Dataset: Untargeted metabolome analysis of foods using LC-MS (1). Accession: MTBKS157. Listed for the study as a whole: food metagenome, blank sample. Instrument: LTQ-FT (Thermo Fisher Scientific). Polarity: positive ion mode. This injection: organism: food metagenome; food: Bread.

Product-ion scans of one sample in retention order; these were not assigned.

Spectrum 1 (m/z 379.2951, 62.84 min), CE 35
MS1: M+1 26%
362.316 100

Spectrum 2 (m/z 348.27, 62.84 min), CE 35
140.952 8
165.209 31
187.080 10
190.219 12
195.055 12
200.868 10
211.029 33
285.192 23
288.133 18
295.049 36
299.304 84
300.275 8
304.329 21
312.043 19
313.142 12
330.229 100
330.949 12

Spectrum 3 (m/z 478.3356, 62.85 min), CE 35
340.287 5
442.337 20
460.391 100

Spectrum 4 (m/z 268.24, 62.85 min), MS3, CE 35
212.100 100
252.079 11

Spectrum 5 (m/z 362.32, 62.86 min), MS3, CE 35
142.058 4
255.325 8
256.262 19
327.351 8
344.252 100
345.398 39

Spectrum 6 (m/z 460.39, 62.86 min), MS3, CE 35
206.117 13
340.262 16
382.441 9
424.420 26
442.326 100

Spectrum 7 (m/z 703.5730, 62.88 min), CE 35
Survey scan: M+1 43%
603.841 8
613.778 11
627.475 8
668.263 5
685.470 100
686.539 39

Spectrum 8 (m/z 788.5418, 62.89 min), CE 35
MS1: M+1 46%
603.028 10
603.636 100

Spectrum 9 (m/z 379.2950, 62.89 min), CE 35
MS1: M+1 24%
362.284 100

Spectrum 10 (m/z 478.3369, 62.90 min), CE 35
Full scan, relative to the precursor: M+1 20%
442.254 13
460.410 100

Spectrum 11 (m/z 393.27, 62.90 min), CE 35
357.246 5
375.219 100

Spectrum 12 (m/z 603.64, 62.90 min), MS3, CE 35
199.102 19
249.387 6
265.296 100
266.785 14
285.196 20
341.772 17
376.291 13
509.218 8

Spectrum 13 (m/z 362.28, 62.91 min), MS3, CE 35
211.126 6
256.268 16
327.355 13
344.274 100
345.279 38

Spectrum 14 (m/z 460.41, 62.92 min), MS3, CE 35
206.164 12
340.230 15
382.383 9
394.300 6
424.408 19
442.295 100

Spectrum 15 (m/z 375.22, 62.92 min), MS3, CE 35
134.015 11
168.976 8
180.075 5
194.196 10
208.139 38
221.877 25
227.131 7
255.237 53
328.382 56
330.477 6
340.113 100
344.542 9
357.165 68
358.315 65

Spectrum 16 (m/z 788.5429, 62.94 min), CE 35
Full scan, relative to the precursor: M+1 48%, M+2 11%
603.530 100
770.248 5

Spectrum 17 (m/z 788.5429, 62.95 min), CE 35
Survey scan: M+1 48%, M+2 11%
603.800 51
604.671 100
719.406 6
771.011 4

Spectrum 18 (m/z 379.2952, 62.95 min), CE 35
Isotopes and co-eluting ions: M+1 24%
361.436 14
362.320 100

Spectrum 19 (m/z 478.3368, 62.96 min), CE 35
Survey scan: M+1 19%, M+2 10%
340.336 5
442.399 17
460.335 100

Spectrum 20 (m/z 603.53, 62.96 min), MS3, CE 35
175.110 25
188.409 10
195.557 52
203.240 9
209.547 23
241.321 11
263.339 17
265.284 71
267.244 46
321.458 19
323.595 33
339.091 21
341.481 100
413.322 31
432.027 20
529.541 33
547.571 36
573.288 14

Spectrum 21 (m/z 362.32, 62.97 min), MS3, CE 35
212.235 7
255.121 6
256.096 12
327.361 7
344.203 100
345.389 32

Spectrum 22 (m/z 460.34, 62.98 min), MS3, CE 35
206.150 9
340.308 18
382.368 6
424.476 12
442.435 100

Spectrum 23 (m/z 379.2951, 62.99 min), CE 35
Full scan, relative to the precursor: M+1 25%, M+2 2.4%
361.319 100

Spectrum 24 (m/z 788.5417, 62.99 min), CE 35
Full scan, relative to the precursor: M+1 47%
603.609 100

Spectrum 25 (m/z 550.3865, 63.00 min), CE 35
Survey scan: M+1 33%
183.944 10
532.456 100

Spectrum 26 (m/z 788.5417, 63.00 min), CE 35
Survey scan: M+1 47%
221.866 4
443.222 5
555.297 7
568.928 5
604.068 78
604.759 100
684.154 5
771.551 21

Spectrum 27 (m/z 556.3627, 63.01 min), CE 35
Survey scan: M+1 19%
184.062 17
538.432 100

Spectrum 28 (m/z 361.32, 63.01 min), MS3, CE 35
211.194 5
255.245 27
326.331 12
343.261 100
344.374 38

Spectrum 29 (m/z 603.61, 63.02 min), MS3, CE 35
177.034 46
246.923 29
263.226 79
265.230 100
324.943 37
341.363 19

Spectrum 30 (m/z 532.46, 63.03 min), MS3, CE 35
473.311 100

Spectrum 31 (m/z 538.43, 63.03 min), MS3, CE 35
149.643 74
189.995 17
325.461 35
337.710 72
347.328 100
355.296 69
401.195 54
443.380 31
520.248 70

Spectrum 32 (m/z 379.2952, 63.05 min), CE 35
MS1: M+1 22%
361.303 100

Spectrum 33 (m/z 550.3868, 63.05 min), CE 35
183.986 9
532.418 100

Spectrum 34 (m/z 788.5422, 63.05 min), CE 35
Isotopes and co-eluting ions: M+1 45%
603.487 54
604.577 100
747.800 6
752.849 7
771.555 9

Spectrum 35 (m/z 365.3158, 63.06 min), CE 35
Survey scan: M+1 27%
347.239 7
348.355 100

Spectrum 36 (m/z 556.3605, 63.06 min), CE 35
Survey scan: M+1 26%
184.028 10
538.505 100

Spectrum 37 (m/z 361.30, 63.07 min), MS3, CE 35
211.085 7
255.155 29
272.247 4
326.411 12
343.226 100
344.308 34

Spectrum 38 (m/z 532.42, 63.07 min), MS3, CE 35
184.355 14
473.304 100
524.738 12

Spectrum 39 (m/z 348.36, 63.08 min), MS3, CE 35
109.012 11
120.954 16
138.071 17
146.840 21
149.254 12
150.997 16
156.018 43
172.935 22
174.370 19
176.042 21
182.175 45
189.193 18
199.100 13
241.128 32
250.252 13
253.329 11
257.527 18
258.365 91
259.233 11
277.233 20
278.463 16
330.391 100

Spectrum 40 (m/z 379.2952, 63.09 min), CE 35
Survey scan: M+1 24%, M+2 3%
361.259 100

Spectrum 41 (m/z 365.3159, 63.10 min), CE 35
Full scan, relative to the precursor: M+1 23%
348.341 100

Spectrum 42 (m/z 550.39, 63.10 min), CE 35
184.024 19
532.404 100

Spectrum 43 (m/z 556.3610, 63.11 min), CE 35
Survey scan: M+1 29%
184.037 10
394.759 4
538.510 100

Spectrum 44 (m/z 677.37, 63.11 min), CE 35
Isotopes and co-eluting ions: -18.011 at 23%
319.273 6
395.243 11
427.023 15
455.156 6
571.507 14
581.289 20
582.461 7
592.334 4
599.639 11
603.651 39
616.489 20
634.485 46
639.685 7
641.165 16
659.017 29
660.977 9
661.929 100

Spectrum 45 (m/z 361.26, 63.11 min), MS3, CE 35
211.138 8
255.184 28
272.213 5
326.281 14
343.287 100
344.393 41

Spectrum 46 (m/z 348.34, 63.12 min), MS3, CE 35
112.013 7
123.205 6
131.028 6
137.991 22
148.327 5
150.937 6
156.031 30
175.208 11
181.987 17
199.155 5
222.074 9
230.186 7
231.142 14
241.252 28
248.337 5
258.204 34
259.304 10
276.202 5
277.200 9
278.160 9
306.383 15
330.332 100

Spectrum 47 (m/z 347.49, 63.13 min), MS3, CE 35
110.010 4
111.981 10
138.108 15
147.109 4
156.091 26
174.138 8
175.082 8
182.090 13
185.210 9
189.051 5
199.240 5
230.302 4
241.287 16
258.306 31
276.363 22
277.407 8
278.448 12
306.258 4
329.274 12
330.356 100

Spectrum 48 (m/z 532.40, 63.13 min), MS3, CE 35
473.416 100
503.058 5
513.377 4

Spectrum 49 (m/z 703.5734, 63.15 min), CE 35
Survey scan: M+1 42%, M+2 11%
218.218 11
318.953 10
321.313 10
364.330 8
444.058 8
482.276 6
520.715 55
572.167 17
639.189 12
685.509 100

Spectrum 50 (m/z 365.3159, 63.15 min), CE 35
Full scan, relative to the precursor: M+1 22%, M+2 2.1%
348.417 100

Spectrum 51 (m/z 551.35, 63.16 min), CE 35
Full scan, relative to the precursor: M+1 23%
184.117 22
371.265 8
389.285 7
532.413 100
533.512 45

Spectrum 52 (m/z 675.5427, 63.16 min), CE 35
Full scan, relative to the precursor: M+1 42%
275.214 21
315.229 17
336.097 39
355.397 19
359.105 15
392.931 15
421.006 16
459.164 24
467.978 17
477.422 25
478.948 47
481.729 19
493.502 15
548.201 16
587.648 22
598.656 22
629.016 16
631.217 25
639.244 23
648.241 22
657.436 100
658.313 19

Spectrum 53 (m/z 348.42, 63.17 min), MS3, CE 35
133.018 10
135.199 7
138.118 10
149.032 18
156.042 36
159.202 7
161.935 6
172.847 7
182.032 14
188.346 7
202.164 10
210.282 8
216.338 8
230.257 8
231.256 9
241.187 26
258.208 33
259.157 13
276.434 11
278.367 8
306.297 8
330.420 100

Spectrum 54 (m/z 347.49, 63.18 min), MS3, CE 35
138.079 12
145.083 6
150.934 5
156.157 14
159.082 9
161.043 8
173.093 5
175.178 10
182.129 9
188.052 9
208.514 6
230.162 6
231.173 8
240.940 10
241.543 4
258.265 31
259.299 21
260.285 4
276.303 32
277.445 14
306.376 5
330.402 100

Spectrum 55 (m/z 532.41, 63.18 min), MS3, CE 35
473.364 100
474.421 5

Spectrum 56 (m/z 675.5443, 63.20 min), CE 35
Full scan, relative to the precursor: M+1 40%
369.437 16
448.312 11
453.372 11
460.790 49
481.272 8
555.397 19
593.646 54
596.572 32
607.638 21
609.501 49
615.676 41
617.028 8
636.477 63
639.215 56
640.504 48
641.161 55
642.366 16
653.147 8
657.421 100
664.304 35

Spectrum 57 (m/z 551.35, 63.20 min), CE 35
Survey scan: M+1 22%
184.066 18
371.368 9
389.243 6
532.482 100
533.499 41

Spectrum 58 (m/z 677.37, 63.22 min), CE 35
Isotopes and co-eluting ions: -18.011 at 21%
313.355 17
349.128 29
397.096 17
442.134 35
479.657 19
503.214 29
507.173 30
512.459 15
515.586 39
516.321 17
529.971 100
535.406 21
587.295 43
599.353 58
603.299 49
617.392 27
629.357 21
631.454 21
634.679 26
641.223 29
658.919 55
659.722 39

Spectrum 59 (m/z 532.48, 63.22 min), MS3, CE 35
473.320 100
474.231 15

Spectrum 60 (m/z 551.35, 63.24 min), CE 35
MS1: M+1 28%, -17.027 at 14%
184.090 20
283.309 9
371.246 18
441.259 9
453.944 5
532.412 100
533.398 63

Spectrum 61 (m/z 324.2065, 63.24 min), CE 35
268.187 100

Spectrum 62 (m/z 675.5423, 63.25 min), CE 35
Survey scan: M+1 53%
240.282 34
286.895 23
348.826 7
370.387 22
441.520 25
480.938 21
507.408 22
537.674 50
541.280 18
576.319 8
577.443 14
583.243 17
595.217 16
598.542 10
615.185 24
626.221 15
657.874 100

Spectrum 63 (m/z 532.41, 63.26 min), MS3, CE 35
180.960 5
473.415 100
474.111 10
